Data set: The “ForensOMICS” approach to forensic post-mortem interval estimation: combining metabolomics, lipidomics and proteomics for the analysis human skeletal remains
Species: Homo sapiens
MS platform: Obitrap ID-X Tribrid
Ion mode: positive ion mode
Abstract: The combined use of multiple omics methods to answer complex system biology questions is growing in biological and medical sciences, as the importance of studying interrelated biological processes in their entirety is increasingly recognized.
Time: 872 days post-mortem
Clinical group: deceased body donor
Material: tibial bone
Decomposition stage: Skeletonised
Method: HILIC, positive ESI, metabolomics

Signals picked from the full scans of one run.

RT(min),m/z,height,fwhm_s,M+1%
2.92,486.3784,1.2e5,7,-
2.92,265.1906,1.0e5,6,-
2.92,433.2830,8.7e4,17,-
2.92,311.1748,8.6e4,5,-
2.92,403.2801,8.2e4,4,-
2.92,253.1542,6.9e4,9,-
2.92,340.2480,6.6e4,6,-
2.92,248.1024,6.2e4,3,-
2.92,268.1538,5.7e4,5,-
2.92,553.6888,5.6e4,3,-
2.93,327.2272,1.6e5,5,-
2.93,597.3807,1.3e5,5,-
2.93,298.2371,1.3e5,6,-
2.93,351.2642,6.3e4,3,-
2.93,311.1459,1.3e5,5,-
2.93,245.1492,1.1e5,2,-
2.93,282.2787,8.3e4,4,-
2.93,524.3727,7.4e4,5,-
2.94,300.2892,2.3e5,4,-
2.94,267.2061,6.1e4,6,-
2.95,582.3703,5.1e5,6,-
2.95,284.2215,3.7e5,6,14
2.95,160.0965,2.6e5,4,-
2.95,608.3842,2.4e5,3,-
2.95,860.6650,2.4e5,3,-
2.95,277.1906,2.1e5,3,-
2.95,173.4575,2.1e5,3,-
2.95,594.4441,2.1e5,6,-
2.95,397.2697,1.9e5,5,-
2.95,772.6125,1.8e5,5,-
2.95,728.5870,1.7e5,3,-
2.95,469.3271,1.4e5,6,-
2.95,202.1070,1.4e5,3,-
2.95,442.3162,1.4e5,13,-
2.95,439.3163,1.3e5,13,47
2.95,622.1041,1.3e5,5,-
2.95,357.2743,1.2e5,5,-
2.95,636.7793,1.2e5,4,-
2.95,286.1754,1.2e5,3,-
2.95,424.2725,1.2e5,3,-
